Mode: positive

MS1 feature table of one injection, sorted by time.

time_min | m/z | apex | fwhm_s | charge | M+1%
16.83 | 659.602 | 4.2e1 | 4 | - | -
16.83 | 522.482 | 3.5e1 | 6 | - | -
16.83 | 727.660 | 1.9e1 | 4 | - | -
16.83 | 484.371 | 1.8e1 | 5 | - | -
16.84 | 550.520 | 6.2e1 | 8 | - | -
16.84 | 591.546 | 5.9e1 | 5 | - | -
16.84 | 638.637 | 5.2e1 | 10 | - | -
16.84 | 575.527 | 3.2e1 | 6 | - | -
16.84 | 615.532 | 3.0e1 | 5 | - | -
16.84 | 683.605 | 2.7e1 | 4 | - | -
16.84 | 559.478 | 2.3e1 | 4 | - | -
16.84 | 489.323 | 2.2e1 | 5 | - | -
16.84 | 612.627 | 2.1e1 | 3 | - | -
16.84 | 623.595 | 5.5e1 | 5 | - | -
16.84 | 633.600 | 4.6e1 | 4 | - | -
16.84 | 589.532 | 4.6e1 | 7 | - | -
16.84 | 652.643 | 3.9e1 | 4 | - | -
16.84 | 751.494 | 3.5e1 | 12 | - | -
16.84 | 539.524 | 3.3e1 | 7 | - | -
16.84 | 537.510 | 3.2e1 | 4 | - | -
16.84 | 640.645 | 2.3e1 | 5 | - | -
16.84 | 803.521 | 2.2e1 | 5 | - | -
16.84 | 265.958 | 1.6e1 | 3 | - | -
16.85 | 620.591 | 6.9e1 | 13 | - | -
16.85 | 580.561 | 6.5e1 | 10 | - | -
16.85 | 182.189 | 5.5e1 | 25 | - | -
16.85 | 591.537 | 4.7e1 | 6 | - | -
16.85 | 554.552 | 4.4e1 | 3 | - | -
16.85 | 609.593 | 4.3e1 | 4 | - | -
16.85 | 661.611 | 4.3e1 | 4 | - | -
16.85 | 534.480 | 3.2e1 | 4 | - | -
16.85 | 697.632 | 2.4e1 | 5 | - | -
16.86 | 678.668 | 4.3e1 | 8 | - | -
16.86 | 526.522 | 3.4e1 | 11 | - | -
16.86 | 571.471 | 2.3e1 | 11 | - | -
16.86 | 103.952 | 1.9e1 | 8 | - | -
16.87 | 582.575 | 5.1e1 | 9 | - | -
16.87 | 602.554 | 4.8e1 | 7 | - | -
16.87 | 624.633 | 4.2e1 | 4 | - | -
16.87 | 520.474 | 3.5e1 | 11 | - | -
16.87 | 567.559 | 2.8e1 | 4 | - | -
16.87 | 611.488 | 2.0e1 | 6 | - | -
16.87 | 500.515 | 1.4e1 | 4 | - | -
16.88 | 313.228 | 3.0e1 | 6 | - | -
16.88 | 599.520 | 2.8e1 | 4 | - | -
16.89 | 590.545 | 6.3e1 | 11 | - | -
16.89 | 406.329 | 6.2e1 | 8 | - | -
16.89 | 582.585 | 5.3e1 | 3 | - | -
16.89 | 674.632 | 4.7e1 | 9 | - | -
16.89 | 656.586 | 3.8e1 | 8 | - | -
16.89 | 601.522 | 3.5e1 | 7 | - | -
16.89 | 573.491 | 3.3e1 | 8 | - | -
16.89 | 399.293 | 3.1e1 | 12 | - | -
16.89 | 605.395 | 2.8e1 | 5 | - | -
16.90 | 550.521 | 5.1e1 | 4 | - | -
16.90 | 684.615 | 3.5e1 | 7 | - | -
16.90 | 747.570 | 3.3e1 | 5 | - | -
16.90 | 551.519 | 3.2e1 | 6 | - | -
16.90 | 504.422 | 1.7e1 | 5 | - | -
16.90 | 725.649 | 1.7e1 | 6 | - | -
16.90 | 790.578 | 1.6e1 | 3 | - | -
16.90 | 576.537 | 6.2e1 | 19 | - | -
16.90 | 536.509 | 3.9e1 | 7 | - | -
16.90 | 569.580 | 2.7e1 | 4 | - | -
16.90 | 556.573 | 2.4e1 | 5 | - | -
16.90 | 112.086 | 2.1e1 | 10 | - | -
16.90 | 735.686 | 2.0e1 | 6 | - | -
16.90 | 761.616 | 1.6e1 | 5 | - | -
16.91 | 564.539 | 6.0e1 | 14 | - | -
16.91 | 605.554 | 5.5e1 | 14 | - | -
16.91 | 649.615 | 4.6e1 | 7 | - | -
16.91 | 540.539 | 3.9e1 | 5 | - | -
16.91 | 561.498 | 3.1e1 | 8 | - | -
16.91 | 508.470 | 2.9e1 | 9 | - | -
16.91 | 385.281 | 2.8e1 | 3 | - | -
16.91 | 765.519 | 2.8e1 | 3 | - | -
16.91 | 626.534 | 2.5e1 | 4 | - | -
16.91 | 103.956 | 2.1e1 | 5 | - | -
16.92 | 604.562 | 5.8e1 | 10 | - | -
16.92 | 562.516 | 5.0e1 | 16 | - | -
16.92 | 538.519 | 4.7e1 | 9 | - | -
16.92 | 644.577 | 4.5e1 | 5 | - | -
16.92 | 686.638 | 3.9e1 | 7 | - | -
16.92 | 512.504 | 2.9e1 | 6 | - | -
16.92 | 543.446 | 2.2e1 | 5 | - | -
16.92 | 261.124 | 1.9e1 | 5 | - | -
16.92 | 335.272 | 1.7e1 | 7 | - | -
16.93 | 393.296 | 5.2e1 | 5 | - | -
16.93 | 676.639 | 4.9e1 | 4 | 1 | 64
16.93 | 665.628 | 4.4e1 | 4 | - | -
16.93 | 522.484 | 3.6e1 | 4 | - | -
16.93 | 751.513 | 2.6e1 | 15 | - | -
16.93 | 585.491 | 2.3e1 | 6 | - | -
16.93 | 495.446 | 1.8e1 | 5 | - | -
16.94 | 634.601 | 7.4e1 | 8 | 1 | 59
16.94 | 616.562 | 5.3e1 | 5 | - | -
16.94 | 621.586 | 4.9e1 | 4 | - | -
16.94 | 548.502 | 4.1e1 | 8 | - | -
16.94 | 724.664 | 3.1e1 | 4 | - | -
16.94 | 710.669 | 3.1e1 | 5 | - | -
16.94 | 519.446 | 2.4e1 | 8 | - | -
16.95 | 578.547 | 7.3e1 | 25 | - | -
16.95 | 632.599 | 6.1e1 | 8 | - | -
16.95 | 662.625 | 5.9e1 | 6 | 1 | 62
16.95 | 596.588 | 5.7e1 | 8 | - | -
16.95 | 623.606 | 4.4e1 | 2 | - | -
16.95 | 581.556 | 3.8e1 | 5 | - | -
16.95 | 532.458 | 2.8e1 | 5 | - | -
16.95 | 492.454 | 1.9e1 | 3 | - | -
16.95 | 518.451 | 1.6e1 | 4 | - | -
16.95 | 620.585 | 6.9e1 | 4 | - | -
16.95 | 650.635 | 6.2e1 | 8 | - | -
16.95 | 646.607 | 6.0e1 | 19 | - | -
16.95 | 633.587 | 5.4e1 | 7 | - | -
16.95 | 602.543 | 4.9e1 | 5 | - | -
16.95 | 670.610 | 3.8e1 | 2 | - | -
16.95 | 569.560 | 2.3e1 | 5 | - | -
16.95 | 506.460 | 1.9e1 | 9 | - | -
16.96 | 605.565 | 5.6e1 | 9 | - | -
16.96 | 619.572 | 5.5e1 | 6 | - | -
16.96 | 554.543 | 4.4e1 | 7 | - | -
16.96 | 563.522 | 3.6e1 | 4 | - | -
16.97 | 661.622 | 5.8e1 | 5 | - | -
16.97 | 576.530 | 5.4e1 | 6 | - | -
16.97 | 564.528 | 4.8e1 | 6 | - | -
16.97 | 647.586 | 4.6e1 | 6 | - | -
16.97 | 536.500 | 4.5e1 | 3 | - | -
16.97 | 579.555 | 4.4e1 | 9 | - | -
16.97 | 688.640 | 4.1e1 | 6 | - | -
16.97 | 537.495 | 4.1e1 | 7 | - | -
16.97 | 706.683 | 4.0e1 | 8 | - | -
16.97 | 570.569 | 3.8e1 | 5 | - | -
16.97 | 629.542 | 3.7e1 | 5 | - | -
16.98 | 648.623 | 6.6e1 | 9 | - | -
16.98 | 579.545 | 4.8e1 | 8 | - | -
16.98 | 645.572 | 4.6e1 | 6 | - | -
16.98 | 631.576 | 4.3e1 | 8 | - | -
16.98 | 589.527 | 4.3e1 | 9 | - | -
16.98 | 663.465 | 4.2e1 | 5 | - | -
16.98 | 642.575 | 4.1e1 | 5 | - | -
16.99 | 552.532 | 6.4e1 | 5 | - | -
16.99 | 610.607 | 6.2e1 | 32 | - | -
16.99 | 637.625 | 5.0e1 | 5 | - | -
16.99 | 581.563 | 4.6e1 | 4 | - | -
16.99 | 591.547 | 4.2e1 | 7 | - | -
16.99 | 665.641 | 4.1e1 | 5 | - | -
16.99 | 671.600 | 3.6e1 | 3 | - | -
16.99 | 643.557 | 3.5e1 | 5 | - | -
16.99 | 549.501 | 3.1e1 | 4 | - | -
16.99 | 746.716 | 2.8e1 | 5 | - | -
16.99 | 508.460 | 2.4e1 | 6 | - | -
16.99 | 547.476 | 2.3e1 | 4 | - | -
16.99 | 498.497 | 2.1e1 | 9 | - | -
16.99 | 102.088 | 2.1e1 | 6 | - | -
16.99 | 750.729 | 1.8e1 | 4 | - | -
17.00 | 620.597 | 7.0e1 | 6 | - | -
17.00 | 630.564 | 6.0e1 | 6 | - | -
17.00 | 581.569 | 4.6e1 | 6 | - | -
17.00 | 652.653 | 4.5e1 | 4 | - | -
17.00 | 617.559 | 4.1e1 | 4 | - | -
17.00 | 600.520 | 3.7e1 | 6 | - | -
17.00 | 640.549 | 2.7e1 | 4 | - | -
17.00 | 414.262 | 2.6e1 | 4 | - | -
17.00 | 496.474 | 2.2e1 | 6 | - | -
17.00 | 541.545 | 1.6e1 | 7 | - | -
17.00 | 790.682 | 1.5e1 | 5 | - | -
17.01 | 708.496 | 3.7e1 | 4 | - | -
17.01 | 551.522 | 3.3e1 | 2 | - | -
17.01 | 765.483 | 3.2e1 | 6 | 1 | 41
17.01 | 146.978 | 3.1e1 | 4 | - | -
17.01 | 313.235 | 2.3e1 | 5 | - | -
17.01 | 505.436 | 1.8e1 | 4 | - | -
17.01 | 644.592 | 4.7e1 | 12 | - | -
17.01 | 635.608 | 4.5e1 | 4 | - | -
17.01 | 674.645 | 4.3e1 | 4 | - | -
17.01 | 720.716 | 2.8e1 | 6 | - | -
17.01 | 410.339 | 1.7e1 | 6 | - | -
17.02 | 603.537 | 3.9e1 | 3 | - | -
17.02 | 574.518 | 3.6e1 | 3 | - | -
17.02 | 670.601 | 3.3e1 | 4 | - | -
17.02 | 651.653 | 3.1e1 | 4 | - | -
17.02 | 586.484 | 2.3e1 | 4 | - | -
17.02 | 273.160 | 2.2e1 | 3 | - | -
17.03 | 733.534 | 2.5e1 | 3 | - | -
17.03 | 533.371 | 1.9e1 | 5 | - | -
17.04 | 211.165 | 4.7e1 | 3 | - | -
17.04 | 240.228 | 3.6e1 | 3 | - | -
17.04 | 540.538 | 3.5e1 | 4 | - | -
17.04 | 719.548 | 2.6e1 | 7 | - | -
17.05 | 960.564 | 7.2e1 | 6 | - | -
17.05 | 226.178 | 6.7e1 | 6 | - | -
17.05 | 268.258 | 5.6e1 | 4 | - | -
17.05 | 212.197 | 5.5e1 | 3 | - | -
17.05 | 339.642 | 5.3e1 | 3 | - | -
17.05 | 267.178 | 4.3e1 | 3 | - | -
17.05 | 173.131 | 2.3e1 | 3 | - | -
17.05 | 569.456 | 2.2e1 | 5 | - | -
17.05 | 184.168 | 2.0e1 | 3 | - | -
17.05 | 933.506 | 1.8e1 | 8 | - | -
17.06 | 339.136 | 7.0e1 | 3 | - | -
17.06 | 392.309 | 5.8e1 | 3 | - | -
17.06 | 390.292 | 3.4e1 | 4 | - | -
17.06 | 669.587 | 3.0e1 | 3 | - | -
17.06 | 774.617 | 1.9e1 | 5 | - | -
17.06 | 685.421 | 6.5e1 | 5 | - | -
17.06 | 339.783 | 3.4e1 | 3 | - | -
17.06 | 352.319 | 2.3e1 | 4 | - | -
17.07 | 616.550 | 5.4e1 | 4 | - | -
17.07 | 702.681 | 3.2e1 | 4 | - | -
17.08 | 553.535 | 3.7e1 | 4 | - | -
17.08 | 542.443 | 2.6e1 | 6 | - | -
17.08 | 102.090 | 2.0e1 | 6 | - | -
17.09 | 610.619 | 6.6e1 | 8 | - | -
17.09 | 399.298 | 3.3e1 | 3 | - | -
17.09 | 573.489 | 2.7e1 | 5 | - | -
17.09 | 583.467 | 2.4e1 | 5 | - | -
17.10 | 621.595 | 6.1e1 | 10 | - | -
17.10 | 630.573 | 5.7e1 | 6 | - | -
17.10 | 692.672 | 4.9e1 | 4 | - | -
17.10 | 587.510 | 4.6e1 | 17 | - | -
17.10 | 401.288 | 4.5e1 | 7 | - | -
17.10 | 484.374 | 1.6e1 | 4 | - | -
17.11 | 661.609 | 6.1e1 | 6 | - | -
17.11 | 647.606 | 5.5e1 | 8 | - | -
17.11 | 666.656 | 5.3e1 | 4 | - | -
17.11 | 617.561 | 5.1e1 | 5 | - | -
17.11 | 663.627 | 4.7e1 | 3 | - | -
17.11 | 629.558 | 4.7e1 | 8 | - | -
17.11 | 520.460 | 2.5e1 | 4 | - | -
17.12 | 538.524 | 6.8e1 | 5 | - | -
17.12 | 593.567 | 6.4e1 | 6 | - | -
17.12 | 623.600 | 6.2e1 | 5 | - | -
17.12 | 550.516 | 5.8e1 | 10 | - | -
17.12 | 577.528 | 5.6e1 | 5 | - | -
17.12 | 574.520 | 5.6e1 | 3 | - | -
17.12 | 413.260 | 4.8e1 | 4 | - | -
17.12 | 714.646 | 4.4e1 | 6 | - | -
17.12 | 669.607 | 3.6e1 | 5 | - | -
17.12 | 728.663 | 3.5e1 | 3 | - | -
17.12 | 599.507 | 3.3e1 | 4 | - | -
17.12 | 688.639 | 5.7e1 | 8 | - | -
17.12 | 645.592 | 5.3e1 | 6 | - | -
17.12 | 522.482 | 4.4e1 | 4 | - | -
17.12 | 625.635 | 3.9e1 | 4 | - | -
17.12 | 341.261 | 2.3e1 | 4 | - | -
17.12 | 709.594 | 2.3e1 | 5 | - | -
17.12 | 226.948 | 1.6e1 | 5 | - | -
17.13 | 646.601 | 7.2e1 | 6 | - | -
17.13 | 578.554 | 6.9e1 | 7 | - | -
17.13 | 637.626 | 6.6e1 | 8 | - | -
17.13 | 690.661 | 6.4e1 | 4 | - | -
17.13 | 658.614 | 5.6e1 | 4 | - | -
17.13 | 641.562 | 3.5e1 | 14 | - | -
17.13 | 685.617 | 3.4e1 | 6 | - | -
17.13 | 424.364 | 2.6e1 | 9 | - | -
17.13 | 103.956 | 2.6e1 | 21 | - | -
17.13 | 494.469 | 2.3e1 | 4 | - | -
17.13 | 764.521 | 2.3e1 | 5 | - | -
17.14 | 568.569 | 7.1e1 | 13 | - | -
17.14 | 674.639 | 6.7e1 | 10 | - | -
17.14 | 605.566 | 6.2e1 | 7 | - | -
17.14 | 643.573 | 4.6e1 | 6 | - | -
17.14 | 627.557 | 4.4e1 | 5 | - | -
17.14 | 445.313 | 4.0e1 | 4 | - | -
17.14 | 683.594 | 3.4e1 | 9 | - | -
17.14 | 512.507 | 2.9e1 | 3 | - | -
17.14 | 569.581 | 2.7e1 | 5 | - | -
17.14 | 273.165 | 1.8e1 | 4 | - | -
17.15 | 554.549 | 7.1e1 | 8 | - | -
17.15 | 652.648 | 6.1e1 | 6 | - | -
17.15 | 589.515 | 5.1e1 | 5 | - | -
17.15 | 573.499 | 3.9e1 | 4 | - | -
17.15 | 708.694 | 3.4e1 | 6 | - | -
17.15 | 790.591 | 2.0e1 | 4 | - | -
17.16 | 635.607 | 6.6e1 | 6 | - | -
17.16 | 588.537 | 5.8e1 | 9 | - | -
17.16 | 551.522 | 4.4e1 | 5 | - | -
17.16 | 571.477 | 3.6e1 | 5 | - | -
17.16 | 480.452 | 2.7e1 | 3 | - | -
17.16 | 625.520 | 2.2e1 | 5 | - | -
17.17 | 536.505 | 6.6e1 | 12 | - | -
17.17 | 588.525 | 5.9e1 | 7 | - | -
17.17 | 628.557 | 5.7e1 | 5 | - | -
17.17 | 658.600 | 5.0e1 | 4 | - | -
17.17 | 551.512 | 4.1e1 | 7 | - | -
17.17 | 487.358 | 4.0e1 | 18 | - | -
17.17 | 560.504 | 3.9e1 | 19 | - | -
17.17 | 619.437 | 3.5e1 | 4 | - | -
17.17 | 391.280 | 3.4e1 | 7 | - | -
17.17 | 732.699 | 3.3e1 | 4 | - | -
17.17 | 102.128 | 3.2e1 | 14 | - | -
17.17 | 506.449 | 2.7e1 | 8 | - | -
17.17 | 598.608 | 2.6e1 | 6 | - | -
17.17 | 561.494 | 4.8e1 | 7 | - | -
17.17 | 689.640 | 4.5e1 | 4 | - | -
17.17 | 598.501 | 4.3e1 | 3 | - | -
17.17 | 537.492 | 3.1e1 | 4 | - | -
17.17 | 509.464 | 2.8e1 | 8 | - | -
17.18 | 633.594 | 6.2e1 | 7 | - | -
17.18 | 700.630 | 6.0e1 | 17 | - | -
17.18 | 548.497 | 5.3e1 | 4 | - | -
17.18 | 112.086 | 2.7e1 | 14 | - | -
17.18 | 528.411 | 2.4e1 | 3 | - | -
17.18 | 473.347 | 2.2e1 | 10 | - | -
17.18 | 743.683 | 1.5e1 | 5 | - | -
17.19 | 596.596 | 7.1e1 | 16 | - | -
17.19 | 666.656 | 7.0e1 | 7 | - | -
17.19 | 619.581 | 6.2e1 | 12 | - | -
17.19 | 667.585 | 5.1e1 | 5 | - | -
17.19 | 572.491 | 4.9e1 | 5 | - | -
17.19 | 698.643 | 4.5e1 | 7 | - | -
17.19 | 730.666 | 4.3e1 | 8 | - | -
17.19 | 401.283 | 3.5e1 | 9 | - | -
17.19 | 496.478 | 3.5e1 | 5 | - | -
17.19 | 708.489 | 2.7e1 | 3 | - | -
17.20 | 651.632 | 5.5e1 | 10 | - | -
17.20 | 716.666 | 4.3e1 | 2 | - | -
17.20 | 722.688 | 4.3e1 | 4 | - | -
17.20 | 724.675 | 4.1e1 | 6 | - | -
17.20 | 512.500 | 3.7e1 | 7 | - | -
17.20 | 728.676 | 3.5e1 | 5 | - | -
17.20 | 528.530 | 2.5e1 | 4 | - | -
17.20 | 484.468 | 2.3e1 | 6 | - | -
17.20 | 466.418 | 2.2e1 | 7 | - | -
17.20 | 717.572 | 2.0e1 | 4 | - | -
17.21 | 593.559 | 7.2e1 | 11 | - | -
17.21 | 647.604 | 7.0e1 | 5 | - | -
17.21 | 538.518 | 6.3e1 | 12 | - | -
17.21 | 631.575 | 5.7e1 | 16 | - | -
17.21 | 510.473 | 5.6e1 | 6 | - | -
17.21 | 419.311 | 5.4e1 | 8 | - | -
17.21 | 643.579 | 4.8e1 | 6 | - | -
17.21 | 520.465 | 3.2e1 | 4 | - | -
17.21 | 129.990 | 2.1e1 | 4 | - | -
17.22 | 614.531 | 6.3e1 | 6 | - | -
17.22 | 182.187 | 5.8e1 | 9 | - | -
17.22 | 673.616 | 5.1e1 | 7 | - | -
17.22 | 659.594 | 4.9e1 | 2 | - | -
17.22 | 534.489 | 4.7e1 | 10 | - | -
17.22 | 589.532 | 4.4e1 | 6 | - | -
17.22 | 760.683 | 4.1e1 | 5 | - | -
17.22 | 586.511 | 3.6e1 | 6 | - | -
17.22 | 313.230 | 3.4e1 | 13 | - | -
17.22 | 570.593 | 3.3e1 | 10 | - | -
17.22 | 492.446 | 2.1e1 | 3 | - | -
17.23 | 675.630 | 5.9e1 | 5 | - | -
17.23 | 665.638 | 5.5e1 | 9 | - | -
17.23 | 567.554 | 5.0e1 | 8 | - | -
17.23 | 357.258 | 4.6e1 | 7 | - | -
17.23 | 714.675 | 4.2e1 | 5 | - | -
17.23 | 556.557 | 3.6e1 | 9 | - | -
17.23 | 533.473 | 3.3e1 | 4 | - | -
17.23 | 519.449 | 3.0e1 | 13 | - | -
17.23 | 457.331 | 1.6e1 | 5 | - | -
17.23 | 602.545 | 7.2e1 | 20 | - | -
17.23 | 605.557 | 7.1e1 | 11 | - | -
17.23 | 630.575 | 6.6e1 | 4 | - | -
17.23 | 661.622 | 6.3e1 | 13 | - | -
17.23 | 565.530 | 5.5e1 | 12 | - | -
17.23 | 601.532 | 5.5e1 | 7 | - | -
17.23 | 574.514 | 4.9e1 | 17 | - | -
17.23 | 217.104 | 4.6e1 | 9 | - | -
17.23 | 669.600 | 3.9e1 | 4 | - | -
17.23 | 525.500 | 3.3e1 | 6 | - | -
17.23 | 406.326 | 3.2e1 | 5 | - | -
17.23 | 533.362 | 2.9e1 | 5 | - | -
17.23 | 102.092 | 2.4e1 | 6 | - | -
17.24 | 690.657 | 6.6e1 | 10 | - | -
17.24 | 671.601 | 4.0e1 | 5 | - | -
17.24 | 380.321 | 3.4e1 | 5 | - | -
17.24 | 368.384 | 2.6e1 | 3 | - | -
17.25 | 644.593 | 6.8e1 | 4 | - | -
17.25 | 579.550 | 6.2e1 | 17 | - | -
17.25 | 548.506 | 5.7e1 | 7 | - | -
17.25 | 419.306 | 5.4e1 | 6 | - | -
17.25 | 549.499 | 4.6e1 | 11 | - | -
17.25 | 441.302 | 4.2e1 | 5 | - | -
17.25 | 522.493 | 4.0e1 | 12 | - | -
17.25 | 429.304 | 3.0e1 | 6 | - | -
17.25 | 558.478 | 2.9e1 | 7 | - | -
17.25 | 541.521 | 2.7e1 | 3 | - | -
17.25 | 415.297 | 2.1e1 | 5 | - | -
17.25 | 513.398 | 2.1e1 | 8 | - | -
17.26 | 659.601 | 5.1e1 | 5 | - | -
17.26 | 699.631 | 3.3e1 | 9 | - | -
17.26 | 532.471 | 3.1e1 | 4 | - | -
17.26 | 408.358 | 2.4e1 | 5 | - | -
17.26 | 555.551 | 2.0e1 | 4 | - | -
17.26 | 414.260 | 1.6e1 | 5 | - | -
17.27 | 562.515 | 6.0e1 | 19 | - | -
17.27 | 615.540 | 5.3e1 | 12 | - | -
17.27 | 560.511 | 5.1e1 | 6 | - | -
17.27 | 563.516 | 4.9e1 | 32 | - | -
17.27 | 401.278 | 4.4e1 | 3 | - | -
17.27 | 728.658 | 4.0e1 | 3 | - | -
17.27 | 625.635 | 3.4e1 | 8 | - | -
17.27 | 129.987 | 2.9e1 | 18 | - | -
17.27 | 585.613 | 1.4e1 | 5 | - | -
17.28 | 593.566 | 6.2e1 | 10 | - | -
17.28 | 684.616 | 5.2e1 | 11 | - | -
